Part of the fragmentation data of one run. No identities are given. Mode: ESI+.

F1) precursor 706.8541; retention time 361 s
strong (>30%): 560.343 398.346 561.356
medium (5-30%): 399.332 380.317 562.323
weak (<5%): 704.375

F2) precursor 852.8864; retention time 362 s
strong (>30%): 706.435 707.393
medium (5-30%): 398.353 708.375

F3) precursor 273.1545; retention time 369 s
strong (>30%): 243.064 151.066 261.053 232.022 199.147 156.990 225.991 254.963 170.178 257.147 254.298 161.084 173.084
medium (5-30%): 189.053 236.178 235.272 208.959 180.979 244.991 119.084 190.208 102.958 253.155 107.116 109.020 252.771 260.052

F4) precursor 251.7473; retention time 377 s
strong (>30%): 167.046 209.100 139.040 168.071 233.049 191.079
medium (5-30%): 177.121 193.040 111.121 205.037 235.088 163.054 161.127 208.080 173.081 169.181 145.124 207.089 234.077 153.178 136.053 189.115 121.070 131.100 175.111 162.068 192.124 113.053

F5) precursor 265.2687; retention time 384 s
strong (>30%): 203.077 246.996
medium (5-30%): 139.059 191.067 175.086
weak (<5%): 177.070

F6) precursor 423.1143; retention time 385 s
strong (>30%): 261.147 405.195 393.171 203.009 403.190
medium (5-30%): 323.122 406.140 380.160 262.139 391.105 259.119 404.107 364.066 394.190 365.138 200.972 215.105 217.073 333.244 185.052 379.143 346.165 319.251 213.063
weak (<5%): 392.037 315.350 251.054 177.078

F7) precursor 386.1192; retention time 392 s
strong (>30%): 204.059 368.087
medium (5-30%): 326.070 160.082 205.047 369.103 246.067 186.074 209.063 178.099
weak (<5%): 132.107

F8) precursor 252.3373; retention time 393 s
strong (>30%): 205.038 209.058 233.074 181.075
medium (5-30%): 141.084 139.047 206.079 191.069 219.068 175.098 207.073 201.037 111.100 167.094 210.108 223.006 177.100 165.085 173.057 147.097 169.042
weak (<5%): 174.050 195.076 189.091

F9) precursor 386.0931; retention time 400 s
strong (>30%): 204.051 368.081
medium (5-30%): 326.097 209.050 246.096 160.045 186.099 205.087 369.142 132.101
weak (<5%): 178.076 367.091

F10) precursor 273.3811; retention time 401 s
strong (>30%): 228.138 249.956 254.188 252.288 232.011 255.175 237.116 256.093 123.143 226.022 232.990 161.053 219.147 117.115 248.742 249.180 205.928 248.027
medium (5-30%): 179.076 254.968 176.959 230.959 243.990 187.209 111.053 228.927 145.115 255.259

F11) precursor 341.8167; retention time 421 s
strong (>30%): 194.050 151.016 179.091 319.090 152.066 267.981
medium (5-30%): 166.096 167.017 137.109 119.058 327.650 193.055 140.017 177.163 195.058 120.128 180.004 268.836 122.987 313.179 250.115 112.054 320.080 317.321 165.035 324.129 294.991
weak (<5%): 161.047

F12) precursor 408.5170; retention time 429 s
strong (>30%): 358.947 359.270
medium (5-30%): 391.181 360.070 325.901 360.418 333.694 392.028 389.236 331.661 323.761 311.013

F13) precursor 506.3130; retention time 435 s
strong (>30%): 478.088 460.078 311.996 408.154 359.809
medium (5-30%): 461.100 479.044 489.205 267.976 330.682 331.872 401.036 459.109 416.057 312.996 332.907 330.177 360.088 332.162 402.160 334.207 409.095 249.951 445.065 331.031 355.431 213.918 359.125

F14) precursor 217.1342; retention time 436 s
strong (>30%): 159.022 116.022 160.895

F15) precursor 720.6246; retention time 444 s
strong (>30%): 483.051
medium (5-30%): 523.117 439.086 461.038 511.424 524.132 481.116 562.432 484.054 458.259 428.164 511.848 509.405 508.970 441.053 559.842 456.112
weak (<5%): 485.144 511.105 442.086 487.225 482.160 510.834

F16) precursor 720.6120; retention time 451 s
strong (>30%): 483.029 523.149
medium (5-30%): 439.101 525.106 524.106 509.033 525.994 703.179 470.942 485.152 483.971 700.926 702.152 481.178 527.098 458.189 428.036 502.035 511.060 606.016 674.782 478.952 661.937 247.940 422.014 541.511 559.809 460.115

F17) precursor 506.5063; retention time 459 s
strong (>30%): 460.091 478.084 312.006 489.244
medium (5-30%): 461.103 408.136 332.047 359.866 479.060 333.125 490.227 331.669 401.083 462.091 407.933 330.870 416.097 331.138 360.070 268.018 311.058 487.208 314.030 359.114 313.026 359.413 333.674 488.169

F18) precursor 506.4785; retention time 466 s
strong (>30%): 460.101 312.017 478.067 489.210 461.011 360.023
medium (5-30%): 479.068 459.068 490.120 462.086 408.131 401.053 334.193 330.912 487.197 333.096 331.871 349.859 330.105 402.195 416.121 332.121 335.138 333.854 480.087 463.176 329.876 313.038

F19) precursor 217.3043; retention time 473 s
strong (>30%): 173.147 121.084 189.114

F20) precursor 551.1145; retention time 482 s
strong (>30%): 223.066 267.067 224.049 181.077 533.211
medium (5-30%): 285.097 251.085 356.981 197.040 207.030 283.081 250.103 266.065 194.066 177.098 222.048 195.045 225.058 534.224 233.121 208.092 221.165 192.034
weak (<5%): 196.071 168.063 175.078

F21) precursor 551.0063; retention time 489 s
strong (>30%): 533.254 223.055 534.230
medium (5-30%): 224.073 357.008 267.101 222.077 266.100 181.033 531.137 283.067 532.199 205.015 349.269 369.097 489.209 207.126 251.037 339.977 249.044 196.980 517.083 462.003 250.101 208.105 357.894 377.773 356.101

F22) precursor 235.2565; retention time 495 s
strong (>30%): 191.107 159.100 189.075 203.065 176.089 175.084
medium (5-30%): 207.141 185.090 147.157 157.103 217.096 179.079 161.129 131.078 144.009 119.067
weak (<5%): 133.115 117.149 135.071 193.079

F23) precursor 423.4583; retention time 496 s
strong (>30%): 405.292 404.189 251.028 406.148 295.221 375.148 406.451 353.114 317.049
medium (5-30%): 273.053 351.024 334.871 387.168 311.084 267.115 369.196 195.055 327.038 367.147 259.150 297.147 277.022 281.145 335.158 209.009 407.093 223.026 192.936

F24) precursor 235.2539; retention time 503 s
strong (>30%): 159.093 191.111 189.057 175.062 203.056 185.060
medium (5-30%): 217.023 207.126 157.126 147.104 176.066 131.091 133.065 151.139 161.182 193.169 179.055 149.063 113.035 144.115 201.892
weak (<5%): 119.066 143.084 117.042

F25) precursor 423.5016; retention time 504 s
strong (>30%): 405.274
medium (5-30%): 195.050 404.253 404.979 406.219 281.222 393.176 381.113 341.005 387.371 369.220 204.119 325.194 277.107 311.101 342.368 321.251 318.997 365.198 392.294 251.004 317.168 261.116 259.086 255.124 377.153 324.247 171.136

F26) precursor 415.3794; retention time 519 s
strong (>30%): 119.094 295.016
medium (5-30%): 397.176 133.089 120.110 277.014 247.075 127.043
weak (<5%): 259.004 398.150 295.954

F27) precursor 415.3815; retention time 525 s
strong (>30%): 119.099
medium (5-30%): 295.089 133.057 397.153 120.054 247.043 276.911 279.079
weak (<5%): 217.012

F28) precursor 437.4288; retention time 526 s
strong (>30%): 303.063 421.199 283.139 419.164 403.241 418.253
medium (5-30%): 393.234 390.169 391.147 417.151 285.073 187.058 263.041 265.114 309.147 295.143 400.225 281.090 267.106 311.120 420.166 407.137 279.122 339.945 378.081 375.090 376.245 249.105

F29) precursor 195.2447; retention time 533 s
strong (>30%): 118.928 165.084 115.085
medium (5-30%): 135.073

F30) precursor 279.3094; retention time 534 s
strong (>30%): 243.225 261.158 219.187 135.077 149.082 121.099 163.085 133.088 221.077 161.133 177.099
medium (5-30%): 147.082 173.033 165.112 167.099 131.054 195.078 259.103 181.130 209.106 145.089 264.049 120.115 153.021 171.936 151.194 187.071 191.053

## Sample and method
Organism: Fungi
Instrument: amaZon X
Preparation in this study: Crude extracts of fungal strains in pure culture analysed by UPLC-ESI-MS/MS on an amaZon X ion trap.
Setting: root endosphere isolate
Method: UPLC-ESI-MS/MS, amaZon X
Material: crude extract of pure fungal culture
Project: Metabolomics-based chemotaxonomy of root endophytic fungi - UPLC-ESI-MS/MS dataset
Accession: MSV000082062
